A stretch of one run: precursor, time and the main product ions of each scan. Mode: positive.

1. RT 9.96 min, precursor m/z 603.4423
59.064 / 1
88.114 / 6
88.122 / 3
89.119 / 2
121.102 / 2
149.129 / 1
154.063 / 1
161.134 / 2
197.079 / 19
211.093 / 2
217.190 / 1
237.114 / 3
245.222 / 2
251.117 / 2
269.223 / 2
297.250 / 1
509.362 / 1
526.214 / 3
539.386 / 3
585.421 / 6
601.587 / 2
603.441 / 100

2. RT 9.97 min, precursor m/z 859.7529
59.064 / 3
184.072 / 5
207.999 / 2
562.477 / 1
573.464 / 2
579.499 / 1
588.506 / 1
600.507 / 2
652.542 / 3
674.506 / 2
674.538 / 4
718.504 / 2
764.494 / 3
774.657 / 4
794.560 / 2
799.598 / 2
800.540 / 2
859.746 / 100

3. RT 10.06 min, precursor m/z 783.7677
184.073 / 11
495.443 / 11
496.446 / 16
509.454 / 41
510.457 / 73
523.473 / 46
524.472 / 100
537.486 / 34
538.492 / 76
551.502 / 7
552.509 / 18
566.518 / 8
578.509 / 4
600.509 / 11
710.676 / 10
724.496 / 22

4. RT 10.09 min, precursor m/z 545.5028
123.117 / 3
154.118 / 3
155.123 / 1
485.234 / 3
508.937 / 1
508.964 / 4
545.504 / 100

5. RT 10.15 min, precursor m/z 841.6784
573.487 / 1
655.558 / 1
656.567 / 4
656.600 / 1
697.467 / 2
700.544 / 1
726.539 / 1
726.584 / 1
750.707 / 1
756.546 / 8
764.516 / 1
783.587 / 1
806.750 / 1
824.751 / 1
825.665 / 1
838.985 / 1
839.107 / 1
841.668 / 100

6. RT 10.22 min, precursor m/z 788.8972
184.072 / 88
788.894 / 100

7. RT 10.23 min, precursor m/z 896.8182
239.236 / 3
293.225 / 5
311.237 / 9
313.273 / 7
551.502 / 100
623.502 / 55
879.743 / 20
893.905 / 3

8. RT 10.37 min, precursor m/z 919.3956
612.885 / 10
613.889 / 76
614.893 / 100
615.900 / 15
916.415 / 3

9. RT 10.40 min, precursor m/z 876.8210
263.235 / 2
551.502 / 3
552.505 / 3
574.499 / 3
575.499 / 25
576.505 / 71
577.511 / 100
578.521 / 58
579.523 / 61
601.515 / 17
602.520 / 65
603.526 / 92
604.539 / 11
605.539 / 16
789.620 / 3
841.753 / 3
859.758 / 24

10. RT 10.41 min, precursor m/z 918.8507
612.884 / 12
613.890 / 100
614.895 / 31
615.897 / 2

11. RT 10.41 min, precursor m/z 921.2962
611.878 / 1
612.885 / 1
613.891 / 4
614.894 / 10
615.897 / 16
616.900 / 14
632.858 / 1
633.857 / 1
918.352 / 1
921.298 / 100

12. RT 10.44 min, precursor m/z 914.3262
608.863 / 3
609.866 / 31
610.873 / 35
611.879 / 27
612.885 / 15
613.891 / 6
614.889 / 1
911.406 / 1
914.325 / 100

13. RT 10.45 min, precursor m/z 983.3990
88.114 / 11
651.528 / 2
758.588 / 1
885.677 / 1
923.265 / 1
923.295 / 5
923.318 / 4
924.281 / 2
925.313 / 5
983.401 / 100

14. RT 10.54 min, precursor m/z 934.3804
100.112 / 1
102.129 / 1
577.524 / 1
612.879 / 2
613.892 / 20
614.878 / 1
614.903 / 1
628.914 / 4
629.918 / 39
630.921 / 4
883.808 / 1
934.379 / 100

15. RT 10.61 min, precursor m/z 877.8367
551.503 / 3
552.504 / 5
575.502 / 23
576.506 / 42
577.518 / 57
578.522 / 100
579.533 / 18
580.537 / 32
603.534 / 43
604.538 / 92
605.547 / 5
606.552 / 13
860.780 / 6
875.005 / 2

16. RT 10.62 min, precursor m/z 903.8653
576.504 / 3
577.518 / 2
578.523 / 4
580.537 / 3
601.517 / 18
602.522 / 36
603.535 / 54
604.538 / 100
605.551 / 15
606.553 / 28
629.549 / 4
630.553 / 9
886.794 / 13

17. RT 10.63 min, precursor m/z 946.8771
88.113 / 7
100.113 / 1
184.072 / 5
609.859 / 2
610.855 / 1
610.868 / 1
610.882 / 1
611.881 / 5
612.881 / 3
613.904 / 1
640.935 / 1
641.925 / 5
642.929 / 11
643.933 / 12
644.940 / 6
645.952 / 4
823.805 / 2
823.835 / 1
825.832 / 1
861.698 / 2
861.776 / 1
911.838 / 1
928.921 / 1
943.829 / 1
946.869 / 100

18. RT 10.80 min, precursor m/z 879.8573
551.501 / 3
552.506 / 5
577.518 / 53
578.522 / 100
579.534 / 50
580.536 / 91
605.549 / 40
606.552 / 87
607.565 / 4
608.570 / 7
862.790 / 4
877.007 / 2

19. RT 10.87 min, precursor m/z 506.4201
74.099 / 2
88.113 / 14
102.128 / 3
116.144 / 100
506.420 / 30

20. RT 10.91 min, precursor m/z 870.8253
579.529 / 1
580.536 / 8
581.538 / 22
582.541 / 30
583.545 / 19
785.578 / 1
812.620 / 1
855.811 / 1
870.827 / 100

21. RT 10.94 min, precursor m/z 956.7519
315.266 / 3
341.302 / 2
607.562 / 14
655.562 / 26
871.766 / 100
939.765 / 3
939.808 / 3
939.838 / 8
956.746 / 84

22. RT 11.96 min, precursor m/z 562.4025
88.113 / 26
102.130 / 2
323.180 / 1
414.271 / 2
424.098 / 1
465.375 / 1
475.274 / 1
475.315 / 1
482.400 / 2
502.158 / 3
502.264 / 1
527.293 / 1
562.404 / 100

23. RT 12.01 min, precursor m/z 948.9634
591.570 / 46
619.601 / 100
621.617 / 81
647.631 / 9
661.612 / 21
689.643 / 10
931.903 / 17

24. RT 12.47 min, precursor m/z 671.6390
123.117 / 1
551.498 / 1
573.486 / 2
635.096 / 3
671.643 / 100

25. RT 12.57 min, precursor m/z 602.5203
88.113 / 34
133.086 / 1
212.118 / 6
417.258 / 2
507.166 / 1
525.213 / 2
525.233 / 2
525.902 / 1
537.250 / 2
555.271 / 2
602.512 / 100

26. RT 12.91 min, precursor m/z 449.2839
59.063 / 100
88.113 / 2
102.128 / 5
350.342 / 2
449.289 / 71

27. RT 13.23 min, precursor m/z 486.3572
59.063 / 3
88.112 / 34
102.129 / 3
269.107 / 3
399.250 / 4
442.077 / 1
451.425 / 1
469.451 / 2
486.354 / 100

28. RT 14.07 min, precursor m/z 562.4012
88.113 / 20
102.129 / 2
399.264 / 1
413.266 / 1
482.398 / 1
502.122 / 2
502.212 / 1
504.191 / 1
545.145 / 1
562.400 / 100

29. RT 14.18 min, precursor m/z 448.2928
88.113 / 25
102.127 / 9
149.023 / 5
150.026 / 2
159.114 / 1
167.037 / 1
213.163 / 1
327.948 / 1
327.960 / 2
343.941 / 2
362.999 / 2
365.184 / 1
366.110 / 1
367.336 / 12
370.933 / 2
378.922 / 4
385.345 / 5
385.363 / 1
387.914 / 1
387.939 / 1
387.957 / 2
388.029 / 1
413.287 / 3
413.303 / 1
413.337 / 4
431.327 / 2
431.352 / 1
448.295 / 100

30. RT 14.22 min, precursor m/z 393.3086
57.073 / 3
71.087 / 5
113.132 / 3
121.029 / 2
149.023 / 100
150.027 / 96
151.028 / 58
167.033 / 10
168.037 / 11
169.039 / 8
263.154 / 3
280.163 / 6
281.165 / 11
376.259 / 3

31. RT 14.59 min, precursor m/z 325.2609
84.082 / 5
88.113 / 100
102.128 / 3
127.088 / 4
181.060 / 4
196.145 / 4
198.159 / 3
204.942 / 2
208.168 / 5
222.969 / 2
223.104 / 8
224.175 / 3
238.156 / 17
242.143 / 5
242.185 / 11
264.993 / 9
265.031 / 5
265.073 / 3
267.155 / 3
283.176 / 7
308.260 / 6
325.263 / 65

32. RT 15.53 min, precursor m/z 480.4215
88.113 / 100
89.116 / 37
90.120 / 3
372.967 / 2

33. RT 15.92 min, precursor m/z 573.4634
59.063 / 17
88.113 / 1
356.282 / 2
412.360 / 1
414.275 / 1
415.272 / 2
440.388 / 1
453.181 / 4
513.120 / 1
513.158 / 1
513.189 / 1
513.204 / 2
538.495 / 3
556.429 / 4
573.465 / 100

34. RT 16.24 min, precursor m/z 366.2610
88.113 / 63
201.046 / 10
223.107 / 3
279.093 / 100
366.265 / 17

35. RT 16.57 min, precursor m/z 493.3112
60.083 / 3
102.128 / 100
103.131 / 28
493.313 / 17

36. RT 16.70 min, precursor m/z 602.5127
88.113 / 51
212.119 / 12
384.315 / 1
416.267 / 2
417.261 / 3
525.211 / 5
555.270 / 2
585.429 / 3
602.516 / 100

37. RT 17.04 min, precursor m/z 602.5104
88.113 / 45
212.117 / 12
385.327 / 1
416.260 / 1
417.255 / 2
441.383 / 2
482.221 / 1
525.210 / 2
525.234 / 3
537.235 / 2
542.243 / 2
602.513 / 100

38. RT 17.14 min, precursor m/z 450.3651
59.063 / 100
60.066 / 13
60.083 / 8
88.113 / 21
102.130 / 6
149.022 / 4
363.205 / 3
365.105 / 24
390.050 / 3
391.288 / 8
415.239 / 3
433.199 / 2
433.332 / 3

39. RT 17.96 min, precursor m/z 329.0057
59.062 / 2
80.978 / 2
88.112 / 7
98.985 / 96
102.127 / 4
174.992 / 37
176.990 / 17
181.089 / 2
183.061 / 2
193.126 / 3
225.091 / 8
228.137 / 2
242.152 / 6
242.190 / 3
251.000 / 17
252.997 / 38
255.115 / 5
268.997 / 3
269.015 / 2
270.144 / 4
274.864 / 2
294.207 / 3
311.176 / 3
312.116 / 6
312.160 / 6
312.185 / 3
312.292 / 6
329.006 / 100

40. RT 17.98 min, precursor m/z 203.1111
60.047 / 3
82.999 / 83
84.001 / 6
101.009 / 95
101.952 / 9
123.080 / 4
125.022 / 4
125.047 / 3
143.016 / 12
143.021 / 10
143.054 / 100
144.054 / 4
151.077 / 5
161.064 / 14
161.962 / 4
203.114 / 44

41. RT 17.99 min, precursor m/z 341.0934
59.066 / 2
88.113 / 9
98.978 / 3
102.129 / 5
132.928 / 3
152.062 / 14
158.904 / 9
158.995 / 5
165.074 / 8
167.088 / 3
194.925 / 2
214.956 / 5
218.965 / 2
219.056 / 4
220.945 / 4
221.015 / 8
228.097 / 3
229.043 / 11
233.042 / 4
240.143 / 2
254.153 / 5
265.068 / 5
281.048 / 6
296.962 / 5
322.996 / 2
324.173 / 4
324.193 / 2
341.094 / 100

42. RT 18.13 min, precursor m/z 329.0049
80.975 / 4
88.113 / 7
98.985 / 100
102.128 / 3
162.929 / 3
165.041 / 2
174.992 / 38
176.989 / 20
183.080 / 2
186.114 / 2
200.144 / 2
227.131 / 4
227.182 / 2
228.098 / 2
242.150 / 4
251.001 / 22
252.997 / 43
255.124 / 4
268.971 / 4
269.079 / 3
270.139 / 5
284.171 / 4
310.896 / 4
311.188 / 4
312.149 / 6
312.178 / 5
312.299 / 2
329.006 / 93

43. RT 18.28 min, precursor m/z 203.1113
82.999 / 100
84.000 / 3
101.009 / 85
101.951 / 4
102.013 / 2
102.092 / 6
102.129 / 2
111.007 / 4
123.081 / 2
125.021 / 2
125.042 / 2
142.978 / 4
143.020 / 17
143.056 / 91
144.060 / 7
151.073 / 4
161.056 / 2
161.067 / 9
161.090 / 4
162.037 / 2
168.101 / 3
173.099 / 3
186.114 / 7
203.111 / 35

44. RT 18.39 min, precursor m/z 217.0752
54.986 / 3
59.063 / 3
71.954 / 3
88.112 / 3
98.976 / 100
100.116 / 2
111.044 / 4
114.917 / 4
115.961 / 4
118.091 / 4
138.967 / 4
139.018 / 2
154.931 / 2
155.072 / 8
156.927 / 2
156.967 / 4
157.017 / 45
158.012 / 12
158.022 / 3
158.944 / 3
158.993 / 4
159.038 / 3
164.087 / 2
173.083 / 3
180.978 / 4
198.975 / 3

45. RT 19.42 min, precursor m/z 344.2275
88.113 / 2
98.985 / 18
152.062 / 3
153.069 / 3
174.992 / 13
215.025 / 6
233.037 / 3
250.999 / 15
251.046 / 4
327.008 / 36
327.078 / 100
327.201 / 7
344.228 / 8

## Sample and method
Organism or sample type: Mus musculus
Sample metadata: health: control; material: retina; enos background: +/+; genotype: db/m
Data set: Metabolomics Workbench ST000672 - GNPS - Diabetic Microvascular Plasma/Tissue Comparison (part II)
